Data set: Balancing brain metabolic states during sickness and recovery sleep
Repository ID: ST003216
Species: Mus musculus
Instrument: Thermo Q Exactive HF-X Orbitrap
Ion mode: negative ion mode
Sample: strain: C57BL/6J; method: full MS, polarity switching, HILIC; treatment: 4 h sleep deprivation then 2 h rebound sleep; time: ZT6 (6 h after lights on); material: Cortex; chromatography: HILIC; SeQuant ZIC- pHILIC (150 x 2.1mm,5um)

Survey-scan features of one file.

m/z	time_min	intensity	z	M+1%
129.0920	10.55	2.4e6	-	-
460.0277	10.55	6.8e5	1	13
480.9722	10.55	4.3e5	-	-
425.0807	10.55	3.2e5	-	-
101.0607	10.57	4.0e6	-	-
180.5217	10.57	1.1e6	-	-
115.0399	10.57	7.7e5	-	-
725.1097	10.57	3.3e5	1	22
80.9746	10.59	8.2e5	-	-
538.0149	10.59	7.4e5	1	13
536.0689	10.59	4.8e5	1	23
384.0326	10.59	3.1e5	1	15
241.0595	10.65	1.3e6	1	7
171.1390	10.65	1.3e6	-	-
314.8897	10.65	1.1e6	-	-
89.0244	10.65	1.0e6	-	-
252.9242	10.65	3.4e5	-	-
96.9772	10.65	3.3e5	-	-
96.9601	10.67	6.7e5	-	-
170.9968	10.67	4.0e5	-	-
73.0294	10.69	1.8e6	1	3
275.0885	10.69	1.8e6	1	10
336.9998	10.69	5.4e5	-	-
274.8722	10.69	4.7e5	-	-
216.9283	10.69	4.4e5	-	-
356.9993	10.70	1.7e6	1	6
194.9058	10.70	1.4e6	-	-
234.9234	10.70	1.3e6	-	-
519.0521	10.70	8.2e5	1	13
416.9661	10.70	5.3e5	-	-
147.0298	10.70	3.6e5	-	-
358.9477	10.70	3.6e5	-	-
378.9811	10.70	3.4e5	-	-
165.0404	10.72	2.1e6	-	-
209.0302	10.72	1.8e6	1	7
116.9284	10.72	1.7e6	-	-
202.9879	10.72	5.1e5	-	-
313.0040	10.72	4.9e5	-	-
294.9153	10.72	4.6e5	-	-
261.0727	10.72	3.5e5	-	-
262.9629	10.72	3.3e5	-	-
138.0195	10.74	3.5e6	-	-
401.0601	10.74	2.0e6	1	11
434.9863	10.74	1.8e6	1	8
563.1133	10.74	7.6e5	-	-
252.9339	10.74	5.3e5	-	-
259.0136	10.74	3.2e5	-	-
96.0090	10.74	3.2e5	-	-
86.9745	10.76	4.0e6	-	-
392.8769	10.76	1.3e6	-	-
489.0762	10.76	1.1e6	-	-
374.8661	10.76	9.6e5	-	-
372.9022	10.76	8.6e5	-	-
402.0107	10.76	5.4e5	-	-
401.0509	10.76	4.5e5	-	-
151.0380	10.78	2.9e6	-	-
174.9367	10.78	1.9e6	-	-
358.9066	10.78	6.2e5	-	-
448.8976	10.78	5.8e5	-	-
105.0192	10.78	3.2e5	-	-
272.9242	10.78	3.0e5	-	-
370.9783	10.78	2.9e5	-	-
130.0326	10.80	6.8e5	-	-
275.8818	10.80	4.4e5	-	-
96.9695	10.82	4.3e6	-	-
536.9136	10.82	1.1e6	-	-
350.9306	10.84	3.2e6	-	-
350.9369	10.84	1.6e6	-	-
205.9386	10.84	1.5e6	-	-
185.9414	10.85	3.4e6	-	-
548.8542	10.85	3.2e6	1	17
790.8319	10.85	2.0e6	-	-
196.9149	10.85	9.0e5	-	-
174.9636	10.87	4.5e6	-	-
87.7320	10.87	3.5e6	-	-
106.9646	10.87	3.2e6	-	-
175.6323	10.87	1.6e6	-	-
76.9797	10.87	1.2e6	-	-
78.9643	10.87	7.6e5	-	-
131.7240	10.87	6.5e5	-	-
407.8384	10.87	6.3e5	-	-
724.8187	10.87	5.7e5	-	-
201.4123	10.87	5.6e5	-	-
238.9524	10.87	5.3e5	-	-
173.9490	10.89	3.9e6	3	40
87.4762	10.89	3.2e6	-	-
174.9426	10.89	2.6e6	-	-
174.9409	10.89	2.2e6	-	-
138.9354	10.89	2.2e6	-	-
78.9648	10.89	1.0e6	-	-
205.9133	10.89	9.8e5	-	-
156.9351	10.89	8.5e5	-	-
131.7225	10.89	7.8e5	-	-
156.9819	10.89	6.9e5	-	-
107.9634	10.89	5.2e5	-	-
406.8401	10.89	4.4e5	-	-
186.9355	10.91	4.6e6	-	-
156.9618	10.91	4.3e6	-	-
156.9305	10.91	4.1e6	-	-
878.8141	10.91	4.0e6	-	-
156.9498	10.91	4.0e6	-	-
174.9716	10.91	2.4e6	-	-
174.9988	10.91	2.3e6	-	-
966.7962	10.91	2.2e6	-	-
89.0244	10.91	1.2e6	-	-
80.9633	10.91	9.3e5	-	-
76.9791	10.91	5.1e5	-	-
156.9421	10.93	3.6e6	-	-
174.9695	10.93	2.4e6	-	-
174.9475	10.93	2.4e6	-	-
550.8425	10.93	1.2e6	-	-
156.9571	10.93	7.0e5	-	-
703.8529	10.93	6.1e5	-	-
165.0192	10.93	5.9e5	-	-
96.9945	10.93	5.4e5	-	-
350.8690	10.95	2.0e6	-	-
107.4651	10.95	3.9e5	-	-
156.9534	10.97	7.5e5	-	-
305.0687	10.97	5.4e5	-	-
122.0328	10.97	5.3e5	-	-
185.1546	10.97	5.0e5	-	-
350.8820	10.97	3.9e5	-	-
174.9647	10.98	2.5e6	-	-
117.0192	10.98	4.2e5	-	-
286.8967	11.00	5.3e5	-	-
174.9159	11.02	1.2e6	-	-
249.8846	11.02	4.9e5	-	-
352.8424	11.02	3.6e5	-	-
157.1233	11.04	4.0e6	-	-
156.9621	11.04	2.0e6	-	-
134.0471	11.04	9.0e5	-	-
78.9648	11.04	4.2e5	-	-
113.0243	11.04	4.1e5	-	-
132.0301	11.04	3.5e5	-	-
156.3752	11.04	2.9e5	-	-
96.9600	11.06	3.6e6	-	-
88.9880	11.06	1.2e6	-	-
129.0192	11.06	1.2e6	-	-
248.8868	11.06	4.7e5	-	-
93.0176	11.06	4.3e5	-	-
801.8190	11.06	3.9e5	-	-
103.9988	11.06	3.6e5	-	-
406.8402	11.06	3.0e5	-	-
173.0093	11.08	2.1e6	-	-
156.9626	11.08	1.3e6	-	-
174.9799	11.10	3.7e5	-	-
306.8867	11.10	2.8e5	-	-
138.9705	11.13	3.6e6	-	-
93.0345	11.13	3.4e6	-	-
342.9389	11.15	8.5e5	-	-
234.9357	11.15	8.0e5	-	-
101.0243	11.15	7.1e5	-	-
98.9558	11.15	6.0e5	-	-
216.9252	11.15	5.5e5	-	-
967.2978	11.15	3.6e5	-	-
273.9235	11.17	3.1e5	-	-
87.0450	11.19	3.3e6	-	-
96.9695	11.19	3.1e6	-	-
129.0920	11.19	2.4e6	-	-
68.2319	11.19	4.5e5	-	-
166.0507	11.19	4.3e5	-	-
196.9232	11.19	4.2e5	-	-
116.9642	11.19	3.2e5	-	-
115.0763	11.21	4.6e6	-	-
101.0607	11.21	4.2e6	-	-
448.8881	11.21	2.2e6	-	-
275.8819	11.21	5.6e5	-	-
254.9134	11.21	3.3e5	-	-
68.2324	11.21	3.3e5	-	-
91.0220	11.23	4.0e6	-	-
76.9700	11.23	3.8e5	-	-
482.9611	11.24	5.3e5	-	-
84.0090	11.26	1.8e6	-	-
275.0173	11.26	1.0e6	-	-
450.9813	11.26	5.4e5	-	-
91.0220	11.28	4.6e6	-	-
158.9503	11.28	1.7e6	-	-
115.0763	11.30	4.5e6	-	-
174.9648	11.30	9.7e5	-	-
256.8713	11.30	3.0e5	-	-
174.9386	11.32	4.1e6	-	-
442.0170	11.32	1.7e6	-	-
192.0230	11.36	4.0e6	-	-
111.0086	11.36	3.2e6	-	-
234.9358	11.36	6.6e5	-	-
174.9372	11.37	3.9e6	-	-
96.9695	11.37	3.3e6	-	-
101.0607	11.39	4.3e6	-	-
157.1233	11.39	4.2e6	-	-
191.0147	11.39	6.2e5	-	-
173.0092	11.39	4.6e5	-	-
147.0298	11.39	4.2e5	-	-
366.9836	11.43	2.0e6	-	-
174.9649	11.43	9.0e5	-	-
87.0087	11.43	6.7e5	-	-
85.0295	11.43	6.2e5	-	-
91.0220	11.45	4.6e6	-	-
143.1076	11.45	3.2e6	-	-
156.9499	11.45	1.1e6	-	-
121.0294	11.47	4.2e6	-	-
